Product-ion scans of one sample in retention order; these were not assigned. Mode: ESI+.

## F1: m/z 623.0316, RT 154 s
Peak: 623.0316 / 100.0
Peak: 558.0153 / 27.7
Peak: 541.0070 / 8.6
Peak: 540.0038 / 82.0
Peak: 477.9854 / 32.7
Peak: 475.9895 / 18.2
Peak: 455.9838 / 17.3
Peak: 415.9663 / 11.0
Peak: 413.9707 / 10.8
Peak: 393.9633 / 18.0

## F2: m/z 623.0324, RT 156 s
Peak: 623.0317 / 100.0
Peak: 558.0154 / 31.8
Peak: 540.0037 / 89.7
Peak: 477.9856 / 35.9
Peak: 475.9886 / 19.3
Peak: 455.9829 / 18.5
Peak: 415.9663 / 13.3
Peak: 413.9713 / 13.6
Peak: 393.9635 / 23.3
Peak: 331.9435 / 11.4

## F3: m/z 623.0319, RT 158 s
Peak: 623.0317 / 100.0
Peak: 558.0146 / 29.1
Peak: 541.0062 / 9.6
Peak: 540.0043 / 85.6
Peak: 477.9860 / 33.1
Peak: 475.9901 / 21.4
Peak: 455.9824 / 16.3
Peak: 415.9674 / 13.9
Peak: 413.9702 / 12.9
Peak: 393.9633 / 20.0

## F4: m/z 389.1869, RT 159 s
Peak: 389.1866 / 100.0
Peak: 387.2038 / 26.0
Peak: 387.1711 / 32.2
Peak: 371.1769 / 24.3
Peak: 355.1438 / 19.4
Peak: 151.0536 / 20.0
Peak: 149.0759 / 19.8
Peak: 145.0794 / 18.8
Peak: 107.0586 / 17.6
Peak: 93.0415 / 19.0

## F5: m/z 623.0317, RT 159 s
Peak: 623.0320 / 100.0
Peak: 558.0146 / 28.7
Peak: 541.0070 / 9.1
Peak: 540.0042 / 82.2
Peak: 477.9850 / 31.9
Peak: 475.9905 / 16.3
Peak: 455.9813 / 14.9
Peak: 415.9662 / 8.6
Peak: 413.9710 / 12.3
Peak: 393.9636 / 19.2

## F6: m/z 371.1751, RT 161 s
Peak: 371.1743 / 65.7
Peak: 369.1609 / 6.3
Peak: 353.1629 / 2.9
Peak: 341.1617 / 5.4
Peak: 339.1478 / 7.1
Peak: 327.1443 / 7.1
Peak: 326.1351 / 8.4
Peak: 325.1302 / 58.2
Peak: 314.1345 / 13.4
Peak: 313.1304 / 100.0

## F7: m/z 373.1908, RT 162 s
Peak: 373.1906 / 100.0
Peak: 371.1730 / 16.8
Peak: 345.1971 / 3.2
Peak: 341.1644 / 14.7
Peak: 328.1481 / 3.9
Peak: 327.1462 / 24.1
Peak: 325.1302 / 12.9
Peak: 314.1334 / 3.0
Peak: 313.1317 / 12.0
Peak: 283.1556 / 5.1

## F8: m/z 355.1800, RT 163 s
Peak: 355.1771 / 100.0
Peak: 169.0791 / 16.1
Peak: 157.0782 / 15.1
Peak: 149.0739 / 14.4
Peak: 147.0900 / 11.9
Peak: 123.0525 / 12.7
Peak: 121.0759 / 17.6
Peak: 119.0613 / 14.4
Peak: 107.0590 / 13.5
Peak: 81.0398 / 12.2

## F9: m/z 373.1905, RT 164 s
Peak: 373.1891 / 100.0
Peak: 371.1751 / 33.3
Peak: 341.1624 / 20.5
Peak: 339.1499 / 10.2
Peak: 327.1451 / 30.2
Peak: 326.1364 / 8.1
Peak: 325.1301 / 51.0
Peak: 313.1302 / 10.2
Peak: 285.1697 / 6.8
Peak: 201.0688 / 8.0

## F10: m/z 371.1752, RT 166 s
Peak: 371.1754 / 45.9
Peak: 353.1648 / 8.8
Peak: 340.1494 / 6.8
Peak: 339.1454 / 42.7
Peak: 327.1461 / 6.7
Peak: 326.1342 / 16.6
Peak: 325.1308 / 100.0
Peak: 313.1308 / 7.2
Peak: 270.1096 / 7.4
Peak: 201.0710 / 35.2

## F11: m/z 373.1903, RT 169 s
Peak: 373.1912 / 100.0
Peak: 371.1756 / 14.9
Peak: 357.1900 / 2.5
Peak: 339.1448 / 6.6
Peak: 327.1489 / 3.9
Peak: 325.1319 / 3.1
Peak: 313.1297 / 12.9
Peak: 201.0704 / 6.1
Peak: 171.0989 / 2.1
Peak: 145.0784 / 2.5

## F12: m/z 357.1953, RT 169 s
Peak: 357.1949 / 100.0
Peak: 355.2173 / 12.9
Peak: 355.1780 / 26.5
Peak: 195.0987 / 3.7
Peak: 171.0944 / 2.7
Peak: 169.0791 / 3.5
Peak: 159.0957 / 3.5
Peak: 143.0633 / 4.3
Peak: 133.0770 / 3.6
Peak: 105.0415 / 3.3

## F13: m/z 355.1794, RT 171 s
Peak: 355.1799 / 100.0
Peak: 353.1644 / 16.8
Peak: 161.0765 / 8.6
Peak: 157.0776 / 12.0
Peak: 151.0856 / 8.8
Peak: 145.0780 / 12.9
Peak: 109.0381 / 11.7
Peak: 107.0558 / 10.1
Peak: 105.0423 / 9.6
Peak: 79.0226 / 10.0

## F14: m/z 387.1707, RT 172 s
Peak: 387.1697 / 35.5
Peak: 385.1915 / 100.0
Peak: 359.1777 / 8.4
Peak: 357.1589 / 8.6
Peak: 355.1428 / 30.3
Peak: 341.1658 / 12.8
Peak: 330.2287 / 8.3
Peak: 327.1451 / 18.8
Peak: 247.1149 / 8.5
Peak: 215.0507 / 89.9

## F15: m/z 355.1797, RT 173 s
Peak: 355.1795 / 100.0
Peak: 353.1648 / 5.8
Peak: 311.1850 / 3.3
Peak: 209.1150 / 3.3
Peak: 199.1290 / 3.5
Peak: 173.1128 / 3.7
Peak: 141.0019 / 4.2
Peak: 121.0738 / 3.3
Peak: 119.0577 / 3.6
Peak: 107.0570 / 3.9

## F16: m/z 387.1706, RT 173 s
Peak: 387.1715 / 22.5
Peak: 385.1923 / 100.0
Peak: 371.1756 / 17.5
Peak: 359.1768 / 7.5
Peak: 355.1442 / 27.1
Peak: 327.1468 / 18.5
Peak: 325.2030 / 8.8
Peak: 301.1297 / 11.6
Peak: 273.0631 / 7.8
Peak: 163.0516 / 12.4

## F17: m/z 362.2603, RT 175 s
Peak: 360.1777 / 100.0
Peak: 359.1735 / 14.8
Peak: 171.0996 / 9.8
Peak: 169.0823 / 9.0
Peak: 161.0755 / 10.2
Peak: 159.0960 / 14.5
Peak: 145.0785 / 14.9
Peak: 133.0771 / 15.7
Peak: 119.0596 / 13.4
Peak: 107.0589 / 11.4

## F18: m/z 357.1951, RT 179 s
Peak: 357.1954 / 100.0
Peak: 355.2149 / 26.8
Peak: 355.1777 / 27.5
Peak: 183.0961 / 6.0
Peak: 171.0954 / 6.7
Peak: 159.0967 / 11.2
Peak: 145.0790 / 8.3
Peak: 135.0572 / 6.3
Peak: 133.0781 / 5.9
Peak: 105.0401 / 6.3

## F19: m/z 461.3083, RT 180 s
Peak: 428.3056 / 40.8
Peak: 427.3002 / 100.0
Peak: 410.2774 / 8.6
Peak: 409.2908 / 7.2
Peak: 392.2723 / 8.9
Peak: 368.2519 / 26.7
Peak: 367.2685 / 8.4
Peak: 155.0605 / 6.9
Peak: 144.0794 / 22.8
Peak: 131.0634 / 6.9

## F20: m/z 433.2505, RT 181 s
Peak: 433.2506 / 100.0
Peak: 431.1973 / 3.4
Peak: 403.2321 / 2.4
Peak: 403.1966 / 2.5
Peak: 401.2252 / 2.1
Peak: 374.2312 / 4.5
Peak: 373.2284 / 28.7
Peak: 343.2149 / 4.2
Peak: 341.1996 / 6.8
Peak: 185.1143 / 1.9

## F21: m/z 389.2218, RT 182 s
Peak: 389.2228 / 100.0
Peak: 387.2053 / 20.4
Peak: 359.1769 / 7.9
Peak: 356.2507 / 4.0
Peak: 275.1494 / 4.4
Peak: 173.1139 / 4.3
Peak: 149.0717 / 4.0
Peak: 133.0793 / 5.3
Peak: 109.0384 / 4.6
Peak: 91.0254 / 3.7

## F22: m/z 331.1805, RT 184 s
Peak: 177.0714 / 91.1
Peak: 173.0760 / 64.6
Peak: 159.0949 / 69.7
Peak: 157.0798 / 71.8
Peak: 149.0740 / 62.3
Peak: 145.0784 / 74.7
Peak: 133.0781 / 68.4
Peak: 131.0616 / 70.9
Peak: 119.0602 / 77.1
Peak: 105.0434 / 100.0

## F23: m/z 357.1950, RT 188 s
Peak: 357.1947 / 100.0
Peak: 355.1786 / 34.4
Peak: 314.2059 / 13.5
Peak: 313.2023 / 68.0
Peak: 313.1664 / 7.3
Peak: 295.1907 / 11.8
Peak: 171.0975 / 5.2
Peak: 169.0816 / 5.3
Peak: 143.0649 / 6.0
Peak: 119.0605 / 5.8

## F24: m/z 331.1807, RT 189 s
Peak: 183.0979 / 77.0
Peak: 171.0969 / 84.4
Peak: 157.0799 / 73.2
Peak: 145.0798 / 88.7
Peak: 135.0567 / 82.6
Peak: 133.0778 / 77.3
Peak: 131.0613 / 89.6
Peak: 119.0612 / 87.9
Peak: 107.0589 / 83.2
Peak: 105.0434 / 100.0

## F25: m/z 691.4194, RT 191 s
Peak: 375.2061 / 15.8
Peak: 359.2093 / 21.6
Peak: 358.1989 / 21.8
Peak: 357.1947 / 100.0
Peak: 356.1821 / 5.6
Peak: 355.2146 / 15.1
Peak: 355.1788 / 25.5
Peak: 341.1990 / 7.4
Peak: 313.2039 / 20.8
Peak: 313.1686 / 4.3

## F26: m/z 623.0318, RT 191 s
Peak: 623.0313 / 100.0
Peak: 558.0153 / 21.4
Peak: 541.0040 / 8.1
Peak: 540.0039 / 80.0
Peak: 477.9853 / 31.8
Peak: 475.9899 / 14.1
Peak: 455.9827 / 13.8
Peak: 415.9661 / 9.3
Peak: 413.9712 / 8.8
Peak: 393.9629 / 16.8

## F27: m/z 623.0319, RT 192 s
Peak: 623.0317 / 100.0
Peak: 558.0165 / 27.4
Peak: 541.0057 / 9.5
Peak: 540.0038 / 78.7
Peak: 477.9856 / 31.5
Peak: 475.9898 / 16.6
Peak: 455.9826 / 16.0
Peak: 415.9676 / 11.5
Peak: 413.9710 / 11.3
Peak: 393.9634 / 15.2

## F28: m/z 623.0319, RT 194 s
Peak: 623.0319 / 100.0
Peak: 558.0139 / 25.2
Peak: 541.0061 / 8.4
Peak: 540.0036 / 81.0
Peak: 477.9852 / 26.3
Peak: 475.9895 / 17.3
Peak: 455.9833 / 15.0
Peak: 415.9674 / 11.1
Peak: 413.9713 / 8.5
Peak: 393.9631 / 14.1

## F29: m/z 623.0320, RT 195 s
Peak: 623.0316 / 100.0
Peak: 558.0153 / 25.9
Peak: 540.0035 / 86.5
Peak: 477.9854 / 30.1
Peak: 475.9883 / 19.5
Peak: 455.9832 / 17.0
Peak: 415.9656 / 11.3
Peak: 413.9706 / 11.3
Peak: 393.9639 / 18.6
Peak: 331.9447 / 10.9

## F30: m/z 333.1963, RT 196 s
Peak: 159.0957 / 82.8
Peak: 157.0802 / 91.7
Peak: 147.0943 / 83.8
Peak: 145.0785 / 95.8
Peak: 133.0774 / 100.0
Peak: 131.0612 / 84.8
Peak: 121.0768 / 79.8
Peak: 119.0598 / 93.8
Peak: 107.0589 / 66.1
Peak: 105.0429 / 93.3

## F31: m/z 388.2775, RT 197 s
Peak: 386.1939 / 73.6
Peak: 373.1903 / 39.9
Peak: 343.1824 / 31.2
Peak: 313.1283 / 100.0
Peak: 299.1134 / 43.8
Peak: 171.0954 / 42.0
Peak: 161.0762 / 35.9
Peak: 135.0573 / 31.2
Peak: 119.0611 / 30.4
Peak: 107.0597 / 42.2

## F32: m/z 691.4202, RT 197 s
Peak: 373.1897 / 4.2
Peak: 371.1750 / 2.9
Peak: 359.2068 / 7.6
Peak: 358.1985 / 22.1
Peak: 357.1951 / 100.0
Peak: 355.1794 / 7.0
Peak: 344.2192 / 4.9
Peak: 343.2161 / 19.5
Peak: 342.2025 / 3.5
Peak: 341.1992 / 14.3

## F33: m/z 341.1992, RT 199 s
Peak: 341.1993 / 100.0
Peak: 285.1368 / 1.3
Peak: 171.0973 / 1.7
Peak: 157.0806 / 1.9
Peak: 145.0786 / 1.3
Peak: 135.0569 / 1.4
Peak: 131.0619 / 1.9
Peak: 121.0760 / 1.7
Peak: 119.0609 / 1.9
Peak: 105.0444 / 1.4

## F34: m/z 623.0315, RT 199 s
Peak: 623.0314 / 100.0
Peak: 558.0148 / 25.3
Peak: 540.0037 / 79.7
Peak: 477.9851 / 32.0
Peak: 475.9899 / 16.3
Peak: 455.9825 / 15.1
Peak: 415.9664 / 10.1
Peak: 413.9713 / 11.1
Peak: 393.9637 / 17.0
Peak: 331.9439 / 9.4

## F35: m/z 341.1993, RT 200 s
Peak: 341.1987 / 100.0
Peak: 339.1815 / 1.8
Peak: 325.2057 / 2.1
Peak: 285.2086 / 1.3
Peak: 159.0969 / 2.2
Peak: 145.0790 / 1.6
Peak: 119.0596 / 2.3
Peak: 109.0783 / 1.3
Peak: 107.0579 / 1.4
Peak: 91.0257 / 1.4

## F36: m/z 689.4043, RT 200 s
Peak: 373.1909 / 11.0
Peak: 371.1744 / 7.4
Peak: 358.1991 / 6.8
Peak: 357.1954 / 26.3
Peak: 356.1840 / 5.2
Peak: 355.1797 / 21.3
Peak: 343.2135 / 10.6
Peak: 342.2029 / 19.7
Peak: 341.1993 / 100.0
Peak: 339.1837 / 8.5

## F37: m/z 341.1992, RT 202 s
Peak: 341.1970 / 100.0
Peak: 339.1830 / 13.2
Peak: 169.0806 / 10.9
Peak: 161.0748 / 9.8
Peak: 157.0779 / 12.2
Peak: 147.0943 / 11.5
Peak: 135.0933 / 13.3
Peak: 109.0379 / 13.6
Peak: 107.0590 / 10.7
Peak: 105.0443 / 10.2

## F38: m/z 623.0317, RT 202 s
Peak: 623.0316 / 100.0
Peak: 558.0147 / 27.0
Peak: 541.0061 / 8.7
Peak: 540.0043 / 86.1
Peak: 477.9856 / 30.8
Peak: 475.9888 / 15.4
Peak: 455.9832 / 14.1
Peak: 415.9656 / 10.8
Peak: 413.9713 / 10.2
Peak: 393.9640 / 14.1

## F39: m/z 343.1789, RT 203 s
Peak: 343.1788 / 100.0
Peak: 341.1981 / 1.6
Peak: 159.0961 / 0.7
Peak: 145.0788 / 0.9
Peak: 133.0779 / 1.0
Peak: 119.0612 / 0.9
Peak: 109.0395 / 0.6
Peak: 105.0434 / 0.6
Peak: 93.0419 / 0.6
Peak: 81.0399 / 0.6

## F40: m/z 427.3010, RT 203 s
Peak: 427.3010 / 100.0
Peak: 410.2743 / 8.4
Peak: 370.2649 / 6.4
Peak: 369.2535 / 12.1
Peak: 368.2506 / 42.5
Peak: 367.2678 / 9.5
Peak: 350.2394 / 9.1
Peak: 273.1595 / 5.5
Peak: 216.1206 / 5.8
Peak: 174.0726 / 5.8

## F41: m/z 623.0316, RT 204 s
Peak: 623.0318 / 100.0
Peak: 558.0148 / 28.0
Peak: 540.0039 / 82.5
Peak: 477.9850 / 28.4
Peak: 475.9896 / 18.3
Peak: 455.9819 / 14.6
Peak: 415.9659 / 9.1
Peak: 413.9712 / 10.3
Peak: 393.9638 / 14.4
Peak: 331.9434 / 8.0

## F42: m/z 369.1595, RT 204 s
Peak: 369.1582 / 100.0
Peak: 199.1338 / 4.5
Peak: 185.1146 / 5.2
Peak: 169.0820 / 4.5
Peak: 167.0499 / 6.4
Peak: 153.0353 / 4.4
Peak: 133.0781 / 6.7
Peak: 131.0618 / 5.8
Peak: 121.0760 / 5.6
Peak: 93.0410 / 6.2

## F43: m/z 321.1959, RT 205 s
Peak: 154.0724 / 6.6
Peak: 153.0693 / 100.0
Peak: 145.0794 / 8.3
Peak: 135.0568 / 6.0
Peak: 133.0776 / 9.6
Peak: 125.0718 / 14.8
Peak: 119.0609 / 7.2
Peak: 109.0746 / 8.3
Peak: 107.0591 / 30.7
Peak: 105.0434 / 15.7

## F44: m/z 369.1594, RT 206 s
Peak: 369.1585 / 100.0
Peak: 353.1640 / 4.9
Peak: 177.0711 / 6.2
Peak: 159.0974 / 5.0
Peak: 151.0916 / 4.8
Peak: 133.0782 / 5.9
Peak: 121.0760 / 7.4
Peak: 119.0605 / 5.5
Peak: 105.0437 / 5.3
Peak: 95.0574 / 5.5

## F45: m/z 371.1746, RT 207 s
Peak: 371.1754 / 100.0
Peak: 369.1969 / 19.3
Peak: 369.1604 / 37.8
Peak: 339.1813 / 24.3
Peak: 329.1992 / 14.2
Peak: 243.1213 / 15.6
Peak: 189.0690 / 14.3
Peak: 161.0749 / 13.0
Peak: 121.0742 / 11.6
Peak: 105.0441 / 12.5

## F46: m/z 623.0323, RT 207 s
Peak: 623.0317 / 100.0
Peak: 558.0153 / 24.4
Peak: 541.0096 / 10.1
Peak: 540.0035 / 82.1
Peak: 477.9857 / 28.5
Peak: 475.9891 / 17.0
Peak: 455.9815 / 11.9
Peak: 415.9668 / 9.5
Peak: 413.9723 / 10.2
Peak: 393.9639 / 16.5

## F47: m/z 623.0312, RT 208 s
Peak: 623.0315 / 100.0
Peak: 558.0150 / 25.5
Peak: 540.0040 / 81.7
Peak: 477.9851 / 29.7
Peak: 475.9900 / 16.1
Peak: 455.9817 / 16.0
Peak: 415.9654 / 9.9
Peak: 413.9708 / 9.8
Peak: 393.9641 / 15.9
Peak: 331.9445 / 9.3

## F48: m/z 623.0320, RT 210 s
Peak: 623.0324 / 100.0
Peak: 558.0157 / 21.6
Peak: 541.0062 / 9.4
Peak: 540.0045 / 80.3
Peak: 477.9850 / 29.7
Peak: 475.9894 / 16.8
Peak: 455.9832 / 12.9
Peak: 415.9671 / 9.5
Peak: 413.9718 / 9.3
Peak: 393.9643 / 16.5

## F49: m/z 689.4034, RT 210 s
Peak: 373.1909 / 6.6
Peak: 359.2055 / 4.7
Peak: 358.1982 / 22.5
Peak: 357.1948 / 100.0
Peak: 356.1826 / 19.0
Peak: 355.1792 / 84.3
Peak: 339.1824 / 3.3

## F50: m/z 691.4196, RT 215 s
Peak: 373.1912 / 4.2
Peak: 371.1748 / 3.0
Peak: 359.2047 / 4.8
Peak: 358.1988 / 22.4
Peak: 357.1949 / 100.0
Peak: 356.1837 / 4.1
Peak: 355.1793 / 13.3
Peak: 345.2306 / 2.4
Peak: 343.2145 / 10.7
Peak: 341.1989 / 4.3

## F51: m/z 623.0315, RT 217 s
Peak: 623.0321 / 100.0
Peak: 558.0151 / 24.9
Peak: 540.0036 / 80.8
Peak: 477.9856 / 27.8
Peak: 475.9900 / 16.0
Peak: 455.9835 / 13.6
Peak: 415.9669 / 10.1
Peak: 413.9705 / 10.7
Peak: 393.9636 / 16.4
Peak: 331.9456 / 8.7

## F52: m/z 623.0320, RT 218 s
Peak: 623.0316 / 100.0
Peak: 558.0151 / 24.0
Peak: 541.0078 / 8.1
Peak: 540.0038 / 77.0
Peak: 477.9854 / 28.8
Peak: 475.9897 / 17.1
Peak: 455.9826 / 13.7
Peak: 415.9654 / 9.6
Peak: 413.9706 / 11.7
Peak: 393.9641 / 15.8

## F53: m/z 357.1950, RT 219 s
Peak: 357.1944 / 100.0
Peak: 355.1792 / 33.8
Peak: 339.1845 / 4.2
Peak: 325.1686 / 2.3
Peak: 187.0900 / 2.2
Peak: 159.0940 / 2.9
Peak: 157.0790 / 2.0
Peak: 145.0781 / 3.1
Peak: 107.0592 / 2.5
Peak: 105.0433 / 3.0

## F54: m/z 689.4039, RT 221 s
Peak: 359.2061 / 3.3
Peak: 358.1981 / 14.8
Peak: 357.1948 / 68.2
Peak: 356.1830 / 22.4
Peak: 355.1795 / 100.0
Peak: 339.1847 / 2.1
Peak: 325.1671 / 2.1
Peak: 311.1513 / 8.5

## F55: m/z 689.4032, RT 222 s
Peak: 359.2054 / 3.4
Peak: 358.1988 / 19.5
Peak: 357.1950 / 100.0
Peak: 356.1826 / 11.7
Peak: 355.1794 / 55.7
Peak: 340.1904 / 3.4
Peak: 339.1837 / 4.3
Peak: 325.1674 / 4.6
Peak: 312.1554 / 3.8
Peak: 311.1512 / 19.1

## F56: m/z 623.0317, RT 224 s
Peak: 623.0317 / 100.0
Peak: 558.0151 / 26.6
Peak: 541.0088 / 11.0
Peak: 540.0041 / 88.5
Peak: 477.9855 / 32.2
Peak: 475.9899 / 19.1
Peak: 455.9821 / 16.7
Peak: 413.9701 / 11.9
Peak: 393.9632 / 18.6
Peak: 331.9446 / 9.8

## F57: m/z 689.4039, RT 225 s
Peak: 373.1915 / 11.3
Peak: 371.1748 / 10.4
Peak: 359.2098 / 22.7
Peak: 358.1973 / 21.1
Peak: 357.1951 / 100.0
Peak: 356.1833 / 15.6
Peak: 355.1799 / 57.1
Peak: 353.1624 / 7.6
Peak: 343.2157 / 7.8
Peak: 341.1999 / 12.5

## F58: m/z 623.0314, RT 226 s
Peak: 623.0312 / 100.0
Peak: 558.0144 / 22.7
Peak: 541.0052 / 7.6
Peak: 540.0038 / 80.3
Peak: 477.9848 / 31.6
Peak: 475.9899 / 18.2
Peak: 455.9833 / 14.5
Peak: 415.9666 / 9.2
Peak: 413.9710 / 9.5
Peak: 393.9644 / 15.2

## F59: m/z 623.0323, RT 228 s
Peak: 623.0313 / 100.0
Peak: 558.0155 / 26.3
Peak: 541.0045 / 9.3
Peak: 540.0041 / 81.9
Peak: 477.9851 / 30.5
Peak: 475.9889 / 15.6
Peak: 455.9820 / 15.1
Peak: 415.9666 / 10.3
Peak: 413.9712 / 10.5
Peak: 393.9637 / 15.9

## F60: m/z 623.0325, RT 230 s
Peak: 623.0312 / 100.0
Peak: 558.0154 / 25.6
Peak: 541.0051 / 8.9
Peak: 540.0035 / 79.3
Peak: 477.9853 / 26.9
Peak: 475.9903 / 14.5
Peak: 455.9816 / 13.0
Peak: 415.9660 / 9.7
Peak: 413.9702 / 9.6
Peak: 393.9629 / 15.6

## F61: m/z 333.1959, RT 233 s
Peak: 177.0708 / 89.4
Peak: 165.0697 / 90.6
Peak: 163.0549 / 72.8
Peak: 157.0798 / 87.3
Peak: 145.0788 / 86.7
Peak: 135.0569 / 87.0
Peak: 133.0775 / 92.7
Peak: 119.0602 / 100.0
Peak: 107.0591 / 96.9
Peak: 105.0433 / 78.6

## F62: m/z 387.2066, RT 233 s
Peak: 387.2069 / 100.0
Peak: 327.1813 / 3.6
Peak: 286.1734 / 11.4
Peak: 285.1704 / 72.8
Peak: 124.9967 / 20.7

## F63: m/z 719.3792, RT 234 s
Peak: 388.2102 / 21.9
Peak: 387.2074 / 100.0
Peak: 371.1749 / 15.6
Peak: 359.2105 / 14.6
Peak: 358.1970 / 6.7
Peak: 357.1953 / 32.9
Peak: 355.1797 / 21.4
Peak: 354.1707 / 7.1
Peak: 353.1646 / 7.2
Peak: 285.1711 / 14.8

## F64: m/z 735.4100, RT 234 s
Peak: 389.2150 / 3.4
Peak: 388.2108 / 23.8
Peak: 387.2071 / 100.0
Peak: 375.2431 / 4.0
Peak: 375.2064 / 2.8
Peak: 373.1906 / 14.6
Peak: 371.2101 / 3.1
Peak: 371.1743 / 8.9
Peak: 357.1964 / 3.7
Peak: 285.1703 / 14.3

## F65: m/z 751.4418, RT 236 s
Peak: 403.1999 / 7.6
Peak: 401.2233 / 16.9
Peak: 389.2164 / 7.0
Peak: 389.1905 / 6.1
Peak: 388.2107 / 27.6
Peak: 387.2064 / 100.0
Peak: 385.1919 / 8.0
Peak: 371.1742 / 6.0
Peak: 357.1961 / 8.0
Peak: 285.1704 / 12.2

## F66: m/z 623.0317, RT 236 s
Peak: 623.0316 / 100.0
Peak: 558.0150 / 26.7
Peak: 541.0065 / 9.8
Peak: 540.0035 / 78.1
Peak: 477.9841 / 29.8
Peak: 475.9893 / 15.0
Peak: 455.9821 / 13.0
Peak: 415.9656 / 11.1
Peak: 413.9711 / 10.4
Peak: 393.9635 / 15.4

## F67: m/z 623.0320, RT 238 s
Peak: 623.0322 / 100.0
Peak: 558.0150 / 27.7
Peak: 540.0036 / 82.2
Peak: 477.9851 / 30.8
Peak: 475.9893 / 17.7
Peak: 455.9821 / 14.0
Peak: 415.9666 / 11.2
Peak: 413.9704 / 10.2
Peak: 393.9639 / 18.7
Peak: 331.9433 / 9.8

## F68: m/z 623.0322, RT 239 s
Peak: 623.0311 / 100.0
Peak: 558.0142 / 26.0
Peak: 540.0043 / 86.4
Peak: 477.9858 / 32.4
Peak: 475.9897 / 16.4
Peak: 455.9835 / 15.8
Peak: 415.9654 / 10.1
Peak: 413.9707 / 9.2
Peak: 393.9640 / 15.9
Peak: 331.9442 / 8.4

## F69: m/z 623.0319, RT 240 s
Peak: 623.0325 / 100.0
Peak: 558.0148 / 26.8
Peak: 541.0063 / 10.9
Peak: 540.0037 / 81.6
Peak: 477.9860 / 31.6
Peak: 475.9898 / 17.3
Peak: 455.9829 / 14.4
Peak: 415.9674 / 10.6
Peak: 413.9707 / 10.2
Peak: 393.9646 / 15.2

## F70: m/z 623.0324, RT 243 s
Peak: 623.0320 / 100.0
Peak: 558.0151 / 26.9
Peak: 540.0041 / 86.2
Peak: 477.9858 / 31.5
Peak: 475.9911 / 17.2
Peak: 455.9826 / 15.0
Peak: 415.9665 / 10.8
Peak: 413.9723 / 12.3
Peak: 393.9637 / 17.4
Peak: 331.9443 / 8.9

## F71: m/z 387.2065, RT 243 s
Peak: 387.2066 / 100.0
Peak: 385.2331 / 2.9
Peak: 385.1892 / 4.3
Peak: 355.1762 / 3.1
Peak: 327.1816 / 3.9
Peak: 286.1735 / 14.1
Peak: 285.1701 / 88.0
Peak: 131.0619 / 2.3
Peak: 124.9965 / 15.6
Peak: 107.0588 / 2.5

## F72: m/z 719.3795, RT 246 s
Peak: 387.2069 / 29.5
Peak: 372.1790 / 25.6
Peak: 371.2099 / 64.9
Peak: 371.1750 / 100.0
Peak: 354.1711 / 50.7
Peak: 353.1639 / 22.0
Peak: 344.2191 / 20.0
Peak: 343.2150 / 97.7
Peak: 339.1473 / 29.1
Peak: 311.1510 / 38.6

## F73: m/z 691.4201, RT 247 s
Peak: 387.2094 / 4.5
Peak: 373.2269 / 7.4
Peak: 372.2155 / 8.1
Peak: 371.2113 / 32.2
Peak: 357.1941 / 19.8
Peak: 356.1826 / 23.0
Peak: 355.1794 / 30.1
Peak: 344.2190 / 20.7
Peak: 343.2153 / 100.0
Peak: 341.1986 / 7.3

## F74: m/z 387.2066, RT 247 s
Peak: 387.2066 / 100.0
Peak: 385.1919 / 7.6
Peak: 370.1978 / 1.4
Peak: 357.1961 / 1.3
Peak: 355.1776 / 1.8
Peak: 327.1834 / 3.4
Peak: 286.1725 / 6.7
Peak: 285.1701 / 41.1
Peak: 203.0885 / 1.8
Peak: 124.9964 / 17.0

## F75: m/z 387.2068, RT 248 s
Peak: 387.2065 / 100.0
Peak: 385.1907 / 16.5
Peak: 370.2029 / 4.6
Peak: 355.1809 / 5.7
Peak: 311.1885 / 4.0
Peak: 286.1755 / 6.1
Peak: 285.1702 / 46.9
Peak: 273.1323 / 4.6
Peak: 203.0879 / 4.6
Peak: 124.9960 / 18.4

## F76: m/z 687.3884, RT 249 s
Peak: 387.2058 / 13.7
Peak: 373.2270 / 16.3
Peak: 371.2100 / 30.4
Peak: 371.1747 / 12.9
Peak: 357.1946 / 36.6
Peak: 356.1824 / 21.1
Peak: 355.1795 / 100.0
Peak: 343.2144 / 25.3
Peak: 341.1992 / 34.0
Peak: 339.1838 / 11.1

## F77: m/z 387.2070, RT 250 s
Peak: 387.2069 / 100.0
Peak: 385.1908 / 12.8
Peak: 357.1972 / 1.2
Peak: 327.1833 / 2.5
Peak: 287.1798 / 1.4
Peak: 286.1730 / 8.1
Peak: 285.1705 / 49.9
Peak: 124.9960 / 17.8
Peak: 119.0611 / 1.6
Peak: 105.0428 / 1.1

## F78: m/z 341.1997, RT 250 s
Peak: 341.1995 / 100.0
Peak: 339.1823 / 22.1
Peak: 283.1951 / 21.6
Peak: 159.0955 / 25.6
Peak: 159.0598 / 21.7
Peak: 157.0800 / 33.3
Peak: 149.0739 / 37.4
Peak: 145.0780 / 27.9
Peak: 131.0609 / 28.2
Peak: 119.0596 / 35.0

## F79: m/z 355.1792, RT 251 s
Peak: 355.1797 / 100.0
Peak: 353.1646 / 42.4
Peak: 161.0751 / 14.6
Peak: 155.0650 / 10.8
Peak: 145.0791 / 12.4
Peak: 133.0780 / 13.4
Peak: 131.0605 / 10.7
Peak: 119.0615 / 10.5
Peak: 107.0596 / 17.7
Peak: 105.0432 / 18.2

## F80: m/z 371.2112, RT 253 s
Peak: 371.2110 / 100.0
Peak: 369.1982 / 2.9
Peak: 311.1852 / 1.3
Peak: 197.1157 / 0.9
Peak: 159.0961 / 0.9
Peak: 157.0789 / 1.3
Peak: 147.0951 / 1.1
Peak: 133.0792 / 1.5
Peak: 119.0593 / 1.6
Peak: 93.0412 / 0.9

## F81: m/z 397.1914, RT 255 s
Peak: 397.1914 / 100.0
Peak: 355.1789 / 11.0
Peak: 353.1655 / 3.9
Peak: 351.1616 / 8.3
Peak: 339.1805 / 4.7
Peak: 338.1721 / 9.1
Peak: 337.1683 / 62.2
Peak: 167.0498 / 33.5
Peak: 166.0375 / 4.8
Peak: 165.0341 / 48.9

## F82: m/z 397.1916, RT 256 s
Peak: 397.1913 / 100.0
Peak: 355.1778 / 13.1
Peak: 351.1660 / 4.4
Peak: 339.1806 / 4.2
Peak: 338.1696 / 8.6
Peak: 337.1682 / 62.7
Peak: 167.0497 / 19.4
Peak: 165.0340 / 32.3
Peak: 119.0595 / 3.6
Peak: 105.0434 / 3.2

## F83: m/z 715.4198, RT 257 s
Peak: 403.2368 / 2.6
Peak: 401.2233 / 2.6
Peak: 399.2056 / 4.6
Peak: 398.1945 / 7.8
Peak: 397.1919 / 33.3
Peak: 343.2108 / 6.0
Peak: 342.2029 / 22.8
Peak: 341.1996 / 100.0
Peak: 339.1833 / 4.8
Peak: 337.1691 / 4.8

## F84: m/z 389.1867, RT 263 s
Peak: 389.1855 / 100.0
Peak: 387.2058 / 27.1
Peak: 370.2041 / 7.4
Peak: 355.1799 / 37.2
Peak: 342.1673 / 9.9
Peak: 341.1630 / 84.8
Peak: 327.1788 / 11.8
Peak: 283.1525 / 10.9
Peak: 275.1177 / 8.0
Peak: 271.1161 / 10.0

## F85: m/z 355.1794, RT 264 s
Peak: 355.1798 / 100.0
Peak: 353.1672 / 2.3
Peak: 339.1869 / 1.6
Peak: 325.1666 / 1.6
Peak: 297.1385 / 1.2
Peak: 199.1276 / 1.2
Peak: 143.0623 / 1.4
Peak: 133.0753 / 1.9
Peak: 105.0426 / 1.6
Peak: 93.0416 / 1.1

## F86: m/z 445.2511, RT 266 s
Peak: 445.2510 / 100.0
Peak: 443.2372 / 6.5
Peak: 401.2202 / 5.7
Peak: 387.2326 / 4.3
Peak: 386.2306 / 19.4
Peak: 385.2270 / 77.6
Peak: 383.2104 / 7.9
Peak: 326.2051 / 6.9
Peak: 325.2044 / 16.7
Peak: 159.0955 / 4.4

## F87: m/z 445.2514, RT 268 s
Peak: 445.2519 / 100.0
Peak: 443.2326 / 29.1
Peak: 386.2338 / 18.7
Peak: 385.2277 / 72.1
Peak: 383.2099 / 30.6
Peak: 359.1814 / 10.4
Peak: 331.1877 / 11.5
Peak: 325.2056 / 27.5
Peak: 159.0952 / 8.4
Peak: 133.0776 / 8.4

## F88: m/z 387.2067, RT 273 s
Peak: 387.2071 / 100.0
Peak: 385.2278 / 35.1
Peak: 325.2027 / 89.1
Peak: 313.1678 / 62.1
Peak: 203.0866 / 20.8
Peak: 159.0953 / 24.9
Peak: 133.0775 / 28.5
Peak: 121.0749 / 23.8
Peak: 107.0589 / 50.5
Peak: 105.0435 / 25.1

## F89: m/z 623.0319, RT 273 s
Peak: 623.0326 / 100.0
Peak: 558.0154 / 22.6
Peak: 541.0073 / 9.0
Peak: 540.0038 / 78.0
Peak: 477.9846 / 30.3
Peak: 475.9894 / 15.4
Peak: 455.9826 / 16.6
Peak: 415.9672 / 8.5
Peak: 413.9711 / 11.6
Peak: 393.9632 / 16.6

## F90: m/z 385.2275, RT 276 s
Peak: 385.2262 / 11.0
Peak: 370.2029 / 10.3
Peak: 355.1798 / 6.9
Peak: 342.2029 / 13.9
Peak: 341.1995 / 100.0
Peak: 327.1829 / 32.6
Peak: 325.2035 / 14.9
Peak: 283.1547 / 11.7
Peak: 275.1126 / 8.5
Peak: 107.0590 / 13.6

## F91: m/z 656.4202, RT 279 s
Peak: 393.1883 / 10.0
Peak: 375.1773 / 6.4
Peak: 357.1656 / 5.1
Peak: 342.2032 / 15.7
Peak: 341.1998 / 100.0
Peak: 339.1838 / 3.1
Peak: 337.1683 / 4.8
Peak: 331.1851 / 3.7
Peak: 301.2053 / 4.2
Peak: 294.1990 / 3.0

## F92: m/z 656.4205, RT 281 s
Peak: 393.1885 / 4.9
Peak: 375.1796 / 2.9
Peak: 373.1911 / 3.4
Peak: 343.2163 / 2.3
Peak: 342.2021 / 15.9
Peak: 341.1991 / 100.0
Peak: 340.1878 / 4.2
Peak: 339.1839 / 12.4
Peak: 337.1696 / 3.5
Peak: 280.2523 / 9.7

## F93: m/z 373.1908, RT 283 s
Peak: 373.1908 / 100.0
Peak: 371.2110 / 11.0
Peak: 371.1736 / 5.3
Peak: 171.0962 / 2.9
Peak: 157.0807 / 5.3
Peak: 133.0774 / 4.9
Peak: 131.0614 / 2.9
Peak: 121.0754 / 2.7
Peak: 119.0598 / 3.0
Peak: 107.0591 / 3.5

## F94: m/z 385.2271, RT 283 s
Peak: 385.2253 / 73.2
Peak: 383.2118 / 100.0
Peak: 325.2036 / 62.9
Peak: 323.1886 / 17.4
Peak: 173.1129 / 12.9
Peak: 159.0954 / 20.7
Peak: 145.0785 / 14.6
Peak: 133.0775 / 18.4
Peak: 119.0602 / 15.7
Peak: 107.0589 / 30.8

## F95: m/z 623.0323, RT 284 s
Peak: 623.0314 / 100.0
Peak: 558.0156 / 26.7
Peak: 541.0069 / 8.4
Peak: 540.0038 / 79.3
Peak: 477.9852 / 28.6
Peak: 475.9899 / 16.0
Peak: 455.9825 / 13.7
Peak: 415.9655 / 10.7
Peak: 413.9706 / 10.0
Peak: 393.9639 / 14.6

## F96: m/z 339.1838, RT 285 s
Peak: 339.1827 / 100.0
Peak: 215.1270 / 4.7
Peak: 173.1115 / 5.5
Peak: 161.0765 / 5.3
Peak: 159.0960 / 7.3
Peak: 159.0600 / 6.6
Peak: 157.0796 / 6.1
Peak: 147.0966 / 6.5
Peak: 119.0601 / 6.8
Peak: 107.0587 / 6.4

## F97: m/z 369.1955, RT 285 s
Peak: 369.1956 / 100.0
Peak: 367.1765 / 13.8
Peak: 159.0953 / 11.8
Peak: 157.0775 / 9.7
Peak: 145.0786 / 11.4
Peak: 135.0573 / 8.4
Peak: 133.0767 / 8.7
Peak: 119.0607 / 12.1
Peak: 107.0590 / 8.4
Peak: 105.0434 / 8.4

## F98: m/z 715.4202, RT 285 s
Peak: 419.1676 / 6.7
Peak: 403.2363 / 5.2
Peak: 403.2029 / 9.2
Peak: 401.2224 / 15.7
Peak: 401.1607 / 4.2
Peak: 400.2111 / 17.4
Peak: 399.2076 / 69.2
Peak: 397.1915 / 17.5
Peak: 340.1878 / 22.7
Peak: 339.1839 / 100.0

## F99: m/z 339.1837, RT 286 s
Peak: 339.1833 / 100.0
Peak: 173.1114 / 2.0
Peak: 161.0755 / 1.3
Peak: 159.0958 / 1.9
Peak: 147.0578 / 1.3
Peak: 145.0795 / 1.4
Peak: 131.0629 / 1.3
Peak: 121.0757 / 1.6
Peak: 107.0583 / 1.5
Peak: 105.0434 / 1.7

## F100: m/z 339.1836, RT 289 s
Peak: 339.1838 / 100.0
Peak: 263.0851 / 0.6
Peak: 197.1087 / 0.7
Peak: 145.0765 / 1.0
Peak: 143.0601 / 0.7
Peak: 133.0779 / 1.2
Peak: 121.0783 / 1.2
Peak: 119.0608 / 0.8
Peak: 107.0598 / 0.9
Peak: 93.0423 / 1.2

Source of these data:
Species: Sarcophyton glaucum
MS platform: maXis
Extract: dichloromethane-methanol (1:1)
Method: C18 reverse phase, ESI positive, maXis
Setting: Turtle Cove
Strain: S. glaucum clade D
Material: soft coral crude extract
Latitude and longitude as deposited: 7.08 N, 134.26 E
Data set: Sarcophyton coral samples from Palau
Tags: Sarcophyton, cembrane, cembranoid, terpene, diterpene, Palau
